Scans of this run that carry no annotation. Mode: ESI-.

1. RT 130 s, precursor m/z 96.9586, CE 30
strong (>30%): 78.9574 96.9584
weak (<5%): 79.9555

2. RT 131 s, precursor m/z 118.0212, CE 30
strong (>30%): 73.0282
medium (5-30%): 74.0310 99.0079
weak (<5%): 118.0215 75.0321 100.0116 90.8967 50.9284 57.0100

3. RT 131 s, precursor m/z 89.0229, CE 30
strong (>30%): 89.0233
weak (<5%): 71.0123 87.0075 72.9916

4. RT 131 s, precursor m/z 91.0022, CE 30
strong (>30%): 71.5041 50.7318 50.9985 75.8901 84.7980

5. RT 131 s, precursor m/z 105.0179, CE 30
strong (>30%): 105.0179 72.9917
medium (5-30%): 59.0125 75.0075

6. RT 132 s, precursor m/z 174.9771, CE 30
strong (>30%): 117.0174 101.0037
medium (5-30%): 146.9594 146.0259 100.0078 73.0278 145.0285 75.0074
weak (<5%): 157.0133 131.0137 118.0215 87.0075 132.0338 99.0079 118.9660 104.8670

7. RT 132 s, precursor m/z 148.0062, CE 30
strong (>30%): 71.3666 59.7906 141.3654 146.0443 131.6031 53.3749 55.6901 80.4735

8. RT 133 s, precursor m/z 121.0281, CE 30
strong (>30%): 121.0281
medium (5-30%): 71.6281
weak (<5%): 78.8989 81.7968

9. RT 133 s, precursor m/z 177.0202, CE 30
strong (>30%): 78.9574 158.9245 101.0035
medium (5-30%): 146.0257 117.0185 175.0038 133.0305
weak (<5%): 100.0075 131.0151 118.0215 132.0338 174.0090 113.0008

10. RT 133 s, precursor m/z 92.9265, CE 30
strong (>30%): 92.9268
medium (5-30%): 75.7961 71.2558 80.7901

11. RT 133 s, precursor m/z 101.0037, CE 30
strong (>30%): 101.0035
medium (5-30%): 71.3289 60.2409 98.6082

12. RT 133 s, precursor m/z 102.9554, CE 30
strong (>30%): 72.6615 59.0125 83.0186 58.0182 73.5263 98.2599

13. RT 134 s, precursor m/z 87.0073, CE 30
strong (>30%): 87.0076
medium (5-30%): 51.4355 51.1477 54.5383 52.9028

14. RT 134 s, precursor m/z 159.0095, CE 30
strong (>30%): 159.0102
medium (5-30%): 101.0036
weak (<5%): 100.0080 130.9824 78.9574 61.9866 115.0190 116.0023 75.0074 63.0087 139.8253

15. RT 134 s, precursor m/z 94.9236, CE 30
strong (>30%): 94.9236 69.6799
medium (5-30%): 82.7038 57.5271 62.6497 85.8340 93.3692

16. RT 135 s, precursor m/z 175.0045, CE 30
strong (>30%): 146.9594 101.0036 146.0259 117.0174 100.0078 145.0285
medium (5-30%): 72.9917 75.0076 131.0151 118.9648
weak (<5%): 132.0338 157.0133 130.0181 102.9690

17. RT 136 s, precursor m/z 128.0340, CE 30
strong (>30%): 128.0343
medium (5-30%): 71.8540 104.8211 73.5700 105.8827 58.6286 62.4901 102.3779

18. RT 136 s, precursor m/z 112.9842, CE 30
strong (>30%): 68.9943
weak (<5%): 112.9837 64.5315 72.2998 89.2996 56.7301 56.6229

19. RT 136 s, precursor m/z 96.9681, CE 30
strong (>30%): 78.9574
weak (<5%): 79.9556

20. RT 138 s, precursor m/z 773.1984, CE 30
strong (>30%): 306.0782 272.0876
medium (5-30%): 304.0623 128.0341 143.0445 254.0773 378.1011 288.0663 160.0058 376.0869 200.0570 210.0894 468.1237 307.0816 611.1391 179.0450
weak (<5%): 74.0233 146.0443 344.1084 326.0970 273.0905 332.0935 197.0557 298.1061 466.1128 243.9787

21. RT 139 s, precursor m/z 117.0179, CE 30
strong (>30%): 73.0283 99.9243
medium (5-30%): 72.0074 57.9344 83.0064

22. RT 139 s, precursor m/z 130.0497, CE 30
strong (>30%): 88.0388
medium (5-30%): 95.0034 90.1013 72.9307

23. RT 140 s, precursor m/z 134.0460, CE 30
strong (>30%): 134.0467
medium (5-30%): 107.0350 75.0074 52.0568 73.9226

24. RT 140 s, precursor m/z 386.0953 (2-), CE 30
strong (>30%): 272.0870 143.0449 128.0340 101.0228 304.0620 306.0786 254.0775 179.0450
medium (5-30%): 71.4966 210.0894 305.0703 160.0077 74.0233 200.0543 542.3710 683.6143 222.5838 197.0557 169.0617 63.4891 161.1309

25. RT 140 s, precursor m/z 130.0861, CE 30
strong (>30%): 88.0388 130.0855
weak (<5%): 74.8076 83.7684 50.0888

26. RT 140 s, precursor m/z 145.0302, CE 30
strong (>30%): 145.0302
medium (5-30%): 87.0244 101.0036 57.0836 60.9676

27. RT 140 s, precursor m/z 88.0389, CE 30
strong (>30%): 88.0388 71.0123
medium (5-30%): 60.9915 72.9307

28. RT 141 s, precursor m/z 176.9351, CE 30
strong (>30%): 78.9574 101.0036 176.9346 158.9248
medium (5-30%): 146.0258 175.0038 133.0295 100.0078
weak (<5%): 131.0137 92.9947 174.0069 115.0190 132.0338 113.0008

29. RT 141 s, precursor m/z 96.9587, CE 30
strong (>30%): 78.9574 96.9584
weak (<5%): 79.9558 70.7412

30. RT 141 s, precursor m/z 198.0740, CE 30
strong (>30%): 130.0855
medium (5-30%): 88.0388 78.9573 162.8380 160.8422
weak (<5%): 131.0535 142.9456 127.0494 154.9458 198.0750

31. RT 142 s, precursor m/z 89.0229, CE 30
strong (>30%): 89.0233
weak (<5%): 87.0075 71.0123 60.9915

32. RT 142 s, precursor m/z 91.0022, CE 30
strong (>30%): 69.7080
medium (5-30%): 71.6241 78.6045

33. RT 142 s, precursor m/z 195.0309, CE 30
strong (>30%): 160.8401 96.9683 130.9908
medium (5-30%): 78.9574 89.0042 75.0074 128.0344 116.9981 190.9990 193.0153 61.0901

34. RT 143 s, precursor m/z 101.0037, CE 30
strong (>30%): 101.0036
medium (5-30%): 71.6730 82.3376 88.0318 71.4153 54.1462

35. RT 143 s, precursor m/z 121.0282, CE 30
strong (>30%): 121.0281
medium (5-30%): 58.9931
weak (<5%): 85.0118 110.9243

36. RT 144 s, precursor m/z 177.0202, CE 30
strong (>30%): 78.9574 101.0036 158.9247
medium (5-30%): 146.0258 133.0295 175.0037 100.0078
weak (<5%): 131.0139 92.9938 113.0008 174.0090 134.0246 72.9916 75.0074

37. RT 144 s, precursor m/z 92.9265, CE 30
strong (>30%): 92.9265
medium (5-30%): 72.1159 74.0832 73.8388 67.8975

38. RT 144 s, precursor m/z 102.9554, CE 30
strong (>30%): 59.0125
medium (5-30%): 72.9284 52.0768 69.0378

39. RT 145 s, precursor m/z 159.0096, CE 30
strong (>30%): 159.0102
medium (5-30%): 101.0037 100.0080
weak (<5%): 130.9824 78.9574 61.9871 115.0190 102.9878 116.0023 72.9916

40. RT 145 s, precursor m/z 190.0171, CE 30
strong (>30%): 112.0396 147.0080 146.0107
medium (5-30%): 111.0072 101.0036 102.9472 70.0662 190.0188 58.9931 87.0075 130.0490 85.0281 145.0152 113.0429
weak (<5%): 89.0034 75.0074 61.0087 57.9968 81.0048 111.8576 88.8983

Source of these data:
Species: Homo sapiens
Instrument: Agilent 6545 QTOF
Sample: material: breast cancer cells; genotype: KDM2B knockdown (shKDM2B); strain: MDA-MB-231; extract: 80% methanol; chromatography: Reversed phase; Agilent InfityLab Poroshell 120 SB-C18 (100 x 2.1mm, 2.7um)
Project: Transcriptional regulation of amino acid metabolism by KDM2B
